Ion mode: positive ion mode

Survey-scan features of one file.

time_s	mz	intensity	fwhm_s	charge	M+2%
997	549.514	1.7e1	5	-	-
997	171.152	1.3e1	6	-	-
997	622.429	1.1e1	4	-	-
998	441.306	3.8e1	6	-	-
998	568.587	3.5e1	6	-	-
998	670.628	2.2e1	6	-	-
998	661.656	1.4e1	7	-	-
998	480.444	1.4e1	6	-	-
998	663.654	1.4e1	4	-	-
998	530.472	1.3e1	7	-	-
998	552.545	4.5e1	7	-	-
998	568.576	3.8e1	4	-	-
998	650.669	3.4e1	5	-	-
998	229.139	2.9e1	4	-	-
998	217.102	2.0e1	7	-	-
998	707.716	9.1e0	7	-	-
999	591.569	2.5e1	4	-	-
999	623.639	2.4e1	4	-	-
999	484.484	1.5e1	10	-	-
999	691.703	1.4e1	3	-	-
999	520.257	2.7e1	3	-	-
999	614.566	2.0e1	7	-	-
999	603.568	1.6e1	5	-	-
1000	167.035	3.6e1	4	-	-
1000	706.716	1.5e1	7	-	-
1000	584.613	1.5e1	3	-	-
1000	716.700	1.2e1	6	-	-
1000	673.642	1.2e1	4	-	-
1000	436.349	2.6e1	4	-	-
1000	652.659	1.9e1	5	-	-
1000	663.668	1.7e1	4	-	-
1000	485.348	1.2e1	4	-	-
1000	529.366	1.2e1	4	-	-
1000	675.659	1.1e1	5	-	-
1001	494.463	1.6e1	5	-	-
1001	617.579	1.6e1	4	-	-
1001	186.154	1.5e1	3	-	-
1001	215.124	2.9e1	7	-	-
1001	583.604	2.1e1	2	-	-
1001	600.552	1.9e1	7	-	-
1001	610.188	1.8e1	6	-	-
1001	666.683	1.7e1	4	-	-
1001	520.489	1.6e1	5	-	-
1001	500.516	1.4e1	4	-	-
1001	492.443	9.1e0	5	-	-
1002	371.316	3.6e1	4	-	-
1002	664.665	2.4e1	5	-	-
1002	506.462	1.6e1	4	-	-
1002	597.619	1.5e1	5	-	-
1002	726.698	1.1e1	4	-	-
1002	656.613	1.9e1	4	-	-
1002	541.549	1.2e1	2	-	-
1003	552.554	4.4e1	3	-	-
1003	662.666	3.5e1	10	-	-
1003	674.654	2.4e1	5	-	-
1003	430.911	2.3e1	10	-	-
1003	586.536	2.3e1	8	-	-
1003	618.605	4.6e1	6	-	-
1003	568.572	3.8e1	4	-	-
1003	562.536	3.1e1	6	-	-
1003	642.609	2.7e1	8	-	-
1003	524.518	2.6e1	7	-	-
1003	560.508	2.1e1	6	-	-
1003	704.700	2.0e1	4	-	-
1003	498.499	1.8e1	6	-	-
1003	496.478	1.6e1	4	-	-
1003	821.567	1.5e1	5	-	-
1003	406.329	1.3e1	5	-	-
1003	619.431	1.1e1	3	-	-
1003	468.436	1.1e1	5	-	-
1004	642.595	2.8e1	9	-	-
1004	362.930	1.9e1	11	-	-
1004	550.536	4.4e1	6	-	-
1004	215.128	3.0e1	4	-	-
1004	621.619	3.0e1	18	-	-
1004	510.497	2.6e1	10	-	-
1004	577.554	2.2e1	4	-	-
1004	535.501	2.1e1	6	-	-
1004	102.093	1.9e1	7	-	-
1004	401.946	1.5e1	6	-	-
1004	509.479	1.3e1	6	-	-
1004	520.279	1.3e1	4	-	-
1004	450.402	1.1e1	4	-	-
1005	645.623	2.1e1	4	-	-
1005	528.543	1.4e1	3	-	-
1005	326.871	1.3e1	4	-	-
1005	612.640	1.2e1	5	-	-
1005	589.545	1.1e1	3	-	-
1005	717.704	9.3e0	6	-	-
1005	421.339	9.2e0	4	-	-
1005	526.527	2.6e1	5	-	-
1005	631.606	2.2e1	7	-	-
1005	217.108	1.5e1	8	-	-
1006	618.595	4.3e1	4	-	-
1006	568.583	3.7e1	12	-	-
1006	102.127	2.3e1	13	-	-
1006	672.654	2.1e1	3	-	-
1006	927.245	1.0e1	8	-	-
1006	597.622	2.3e1	5	-	-
1006	362.921	1.6e1	6	-	-
1006	493.452	1.2e1	5	-	-
1006	422.345	1.0e1	4	-	-
1007	630.586	3.6e1	3	-	-
1007	605.570	2.9e1	8	-	-
1007	471.328	2.9e1	5	-	-
1007	579.572	2.7e1	7	-	-
1007	702.694	2.4e1	7	-	-
1007	688.678	2.3e1	7	-	-
1007	690.673	2.1e1	4	-	-
1007	506.469	1.8e1	4	-	-
1007	556.580	1.7e1	8	-	-
1007	551.547	1.7e1	5	-	-
1007	589.559	1.7e1	6	-	-
1007	540.550	3.9e1	10	-	-
1007	427.296	3.7e1	8	-	-
1007	588.545	3.2e1	6	-	-
1007	304.979	3.2e1	4	-	-
1007	545.116	2.9e1	6	-	-
1007	182.195	2.3e1	3	-	-
1007	666.665	1.9e1	5	-	-
1007	612.653	1.1e1	3	-	-
1008	564.196	4.7e1	6	-	-
1008	557.094	4.1e1	5	1	66
1008	574.533	3.5e1	20	-	-
1008	673.627	1.6e1	3	-	-
1008	654.604	1.6e1	4	-	-
1008	580.202	1.3e1	3	-	-
1008	666.820	1.0e1	4	-	-
1008	149.932	9.1e0	4	-	-
1008	604.586	4.4e1	6	-	-
1008	576.554	4.2e1	12	1	-
1008	650.651	4.2e1	9	-	-
1008	524.514	3.8e1	3	-	-
1008	605.580	2.7e1	6	-	-
1008	567.558	2.7e1	5	-	-
1008	521.141	2.3e1	5	-	-
1008	338.344	2.2e1	6	-	-
1008	572.511	2.0e1	7	-	-
1008	494.470	2.0e1	9	-	-
1008	561.518	1.6e1	5	-	-
1008	513.522	1.0e1	8	-	-
1009	441.301	3.4e1	5	-	-
1009	581.576	3.0e1	6	-	-
1009	565.202	2.9e1	6	-	-
1009	563.535	2.4e1	10	-	-
1009	520.491	2.4e1	7	-	-
1009	609.612	2.3e1	5	-	-
1009	821.553	1.9e1	4	-	-
1009	466.437	1.1e1	6	-	-
1009	546.116	1.0e1	3	-	-
1009	229.140	4.7e1	9	-	-
1009	441.306	4.2e1	11	-	-
1009	562.532	3.7e1	9	-	-
1009	554.568	3.6e1	4	-	-
1009	644.611	3.5e1	14	-	-
1009	607.597	2.9e1	8	-	-
1009	614.561	2.7e1	6	-	-
1009	656.608	2.4e1	4	-	-
1009	623.635	2.4e1	9	-	-
1009	553.548	2.3e1	5	-	-
1009	653.680	1.6e1	3	-	-
1009	518.461	1.4e1	4	-	-
1009	698.654	1.3e1	8	-	-
1009	671.622	1.3e1	4	-	-
1009	484.479	1.2e1	4	-	-
1009	157.083	9.1e0	5	-	-
1010	634.635	4.3e1	6	-	-
1010	610.623	3.8e1	7	-	-
1010	593.585	3.0e1	14	-	-
1010	586.544	2.0e1	7	-	-
1010	301.154	1.2e1	5	-	-
1010	636.641	4.3e1	12	-	-
1010	648.641	3.5e1	3	-	-
1010	540.546	3.4e1	11	-	-
1010	520.481	2.3e1	14	-	-
1010	583.595	2.0e1	4	-	-
1010	419.310	1.6e1	3	-	-
1010	587.528	1.1e1	4	-	-
1010	744.748	1.0e1	5	-	-
1010	569.873	8.1e0	4	-	-
1011	576.546	4.3e1	9	-	-
1011	182.191	2.4e1	5	-	-
1011	560.520	2.2e1	5	-	-
1011	692.693	2.1e1	4	-	-
1011	508.482	2.1e1	4	-	-
1011	600.554	1.9e1	8	-	-
1011	569.583	2.0e1	9	-	-
1011	487.361	2.0e1	5	-	-
1011	575.539	1.5e1	4	-	-
1011	485.348	1.4e1	8	-	-
1011	706.719	1.1e1	9	-	-
1011	557.583	9.1e0	3	-	-
1012	638.663	3.5e1	4	-	-
1012	443.327	2.8e1	14	-	-
1012	609.620	2.6e1	6	-	-
1012	362.930	2.3e1	2	-	-
1012	471.342	2.2e1	3	-	-
1012	186.149	1.9e1	20	-	-
1012	647.630	1.8e1	5	-	-
1012	552.556	4.3e1	14	-	-
